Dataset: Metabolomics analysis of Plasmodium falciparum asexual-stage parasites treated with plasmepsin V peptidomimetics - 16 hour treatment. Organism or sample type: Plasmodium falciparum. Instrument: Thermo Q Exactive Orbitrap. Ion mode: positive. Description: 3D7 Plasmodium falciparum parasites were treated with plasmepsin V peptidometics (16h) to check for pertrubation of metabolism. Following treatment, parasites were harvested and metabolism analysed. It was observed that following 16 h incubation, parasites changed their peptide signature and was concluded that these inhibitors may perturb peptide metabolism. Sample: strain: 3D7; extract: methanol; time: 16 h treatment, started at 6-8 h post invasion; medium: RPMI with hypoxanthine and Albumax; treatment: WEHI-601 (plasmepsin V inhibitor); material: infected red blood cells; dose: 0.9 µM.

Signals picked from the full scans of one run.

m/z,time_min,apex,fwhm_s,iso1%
148.073,14.78,1.2e6,19,-
222.988,14.78,6.5e5,15,-
94.929,14.78,5.6e5,14,-
147.121,14.81,3.7e5,11,-
131.053,14.83,2.2e6,18,-
147.067,14.84,9.3e5,18,-
147.060,14.84,5.5e5,13,-
134.045,14.94,1.1e6,13,-
104.070,15.03,1.2e6,14,6
245.113,15.10,8.6e5,14,12
208.972,15.13,3.5e5,15,-
133.061,15.15,3.7e6,14,5
171.016,15.15,2.6e6,14,5
250.051,15.18,2.4e6,120,-
281.063,15.24,3.4e5,15,-
428.036,15.26,3.9e5,18,-
491.299,15.39,5.8e5,80,-
231.097,15.43,2.3e6,15,10
178.873,15.47,8.0e5,56,-
232.841,15.47,4.2e5,54,-
359.237,15.53,7.7e5,85,-
176.103,15.55,3.4e6,14,6
159.076,15.55,8.1e5,14,9
214.059,15.55,5.3e5,15,-
314.787,15.63,4.2e5,57,-
176.875,15.67,3.5e6,57,-
106.050,15.67,7.4e5,14,3
376.787,15.67,4.1e5,56,-
94.929,15.69,1.1e6,87,-
276.831,15.69,5.2e5,53,-
485.199,15.71,8.1e5,14,24
359.739,15.71,4.2e5,73,32
250.807,15.91,4.4e5,32,-
174.896,15.98,1.5e6,16,-
310.828,15.98,4.2e5,13,-
212.852,15.99,1.0e6,18,-
399.144,15.99,4.1e5,22,17
122.081,16.03,3.8e5,21,4
219.026,17.02,2.9e6,17,-
198.097,17.02,8.5e5,12,6
613.158,17.38,1.9e6,14,26
242.642,17.38,9.9e5,20,30
307.083,17.40,1.0e6,12,26
651.114,17.40,8.6e5,13,27
308.091,18.52,1.6e6,37,-
356.075,18.52,1.4e6,15,13
149.023,18.57,5.7e5,444,-
206.152,18.84,8.9e5,26,31
131.118,19.69,1.9e6,28,7
369.249,20.52,5.2e5,17,24
104.107,20.62,2.8e6,20,6
357.249,20.62,2.6e6,14,19
179.128,20.62,1.4e6,14,18
189.160,21.36,2.3e6,13,9
246.181,21.55,1.7e6,13,12
252.163,21.58,4.5e5,10,25
133.097,22.03,3.1e6,16,6
116.070,22.03,1.1e6,16,6
115.086,22.03,3.8e5,16,6
257.932,22.10,3.5e5,12,-
147.113,22.63,2.0e6,14,6
175.119,24.09,7.1e6,27,6
223.096,27.59,4.2e5,32,11
149.023,27.69,8.9e5,30,-
194.117,27.71,4.2e5,36,-
349.264,27.74,6.1e5,27,39
234.077,27.74,4.9e5,22,-
453.239,27.75,3.7e5,7,-
280.162,27.77,3.9e5,23,-
199.169,27.80,6.0e5,26,-
249.184,27.80,4.2e5,21,-
193.142,27.80,3.7e5,22,-
279.159,27.81,2.0e6,27,-
327.008,27.81,8.2e5,28,-
230.247,27.81,5.9e5,19,-
217.180,27.81,5.0e5,24,-
304.248,27.81,4.2e5,24,22
497.337,27.84,5.9e5,17,-
329.005,27.86,7.1e5,27,-
158.154,27.86,6.5e5,28,-
462.850,27.86,3.5e5,10,-
192.138,27.88,1.9e6,29,-
276.195,27.88,8.7e5,30,-
209.165,27.88,7.6e5,39,-
400.244,27.88,3.9e5,22,-
234.133,27.89,3.1e6,30,12
393.311,27.89,8.0e5,21,30
114.091,27.91,7.3e5,19,-
234.917,27.91,4.2e5,25,-
173.081,27.91,3.5e5,20,-
217.107,27.94,4.6e6,30,12
231.185,27.94,6.4e5,17,-
227.175,27.95,6.3e7,40,12
239.089,27.95,5.7e5,16,-
163.133,27.95,3.5e5,15,-
272.233,27.97,7.6e5,21,-
227.199,27.98,4.7e5,22,-
229.181,28.00,7.4e5,40,-
619.478,28.00,3.4e5,18,-
249.157,28.01,1.0e6,32,-
340.293,28.04,6.3e5,6,-
453.409,28.06,1.1e6,17,-
340.302,28.06,9.2e5,35,-
266.232,28.06,3.4e5,21,-
464.334,28.07,1.0e6,24,-
453.448,28.07,8.2e5,17,-
340.203,28.07,6.8e5,14,-
453.257,28.07,6.8e5,14,-
340.760,28.09,6.6e7,38,-
470.369,28.09,3.7e7,34,-
351.250,28.09,1.7e7,30,-
475.325,28.09,1.3e7,33,-
702.495,28.09,5.7e6,24,-
340.191,28.09,8.5e5,11,-
453.239,28.09,7.7e5,8,-
477.331,28.09,6.8e5,26,-
100.112,28.09,5.5e5,23,-
362.788,28.09,4.3e5,6,-
455.349,28.11,7.4e6,37,-
682.517,28.11,1.3e6,23,-
698.543,28.11,1.0e6,28,-
724.568,28.11,7.7e5,10,-
356.279,28.11,4.4e5,12,-
227.132,28.11,4.3e5,11,-
473.379,28.11,3.8e5,15,-
453.844,28.12,3.6e6,34,-
340.179,28.12,9.2e5,15,-
453.220,28.12,8.7e5,15,-
340.327,28.12,8.1e5,17,-
462.349,28.12,5.2e5,26,-
352.753,28.12,4.0e5,5,-
404.232,28.14,4.1e5,15,-
331.253,28.15,1.6e6,33,45
113.334,28.15,5.1e5,34,-
453.343,28.18,1.7e8,37,28
679.510,28.18,6.3e7,28,41
701.492,28.18,1.4e7,25,-
471.373,28.18,1.1e7,33,17
362.241,28.18,1.6e6,30,-
456.351,28.18,1.1e6,29,-
249.205,28.18,7.6e5,25,-
498.401,28.18,7.3e5,39,-
464.836,28.18,7.0e5,13,-
566.427,28.18,3.4e5,15,-
340.259,28.20,1.6e8,39,10
696.536,28.20,9.5e6,27,43
703.498,28.20,1.3e6,26,-
277.229,28.20,9.2e5,23,-
343.305,28.20,6.3e5,10,-
85.064,28.20,4.4e5,26,-
362.788,28.21,7.0e5,5,-
461.856,28.21,3.8e5,9,-
681.516,28.23,6.1e6,30,-
227.677,28.23,7.6e5,34,-
351.751,28.24,6.8e6,32,-
476.328,28.26,3.8e6,33,-
341.763,28.27,3.2e6,37,-
362.742,28.27,7.0e5,16,-
340.090,28.27,3.7e5,7,-
352.252,28.29,1.7e6,28,-
453.429,28.29,5.9e5,29,-
340.315,28.29,5.6e5,10,28
342.265,28.29,5.2e5,10,-
452.359,28.29,3.9e5,11,-
462.851,28.29,3.6e5,16,-
340.690,28.30,3.4e5,6,-
340.340,28.32,7.4e5,9,-
453.239,28.32,5.2e5,8,-
276.728,28.33,2.1e6,47,7
340.225,28.33,7.6e5,32,-
453.410,28.35,7.4e5,8,-
268.104,28.36,7.5e5,41,-
231.124,28.47,5.7e5,19,12
215.129,28.60,5.8e5,26,13
122.060,28.60,3.8e5,15,8
151.032,29.61,1.7e6,26,7
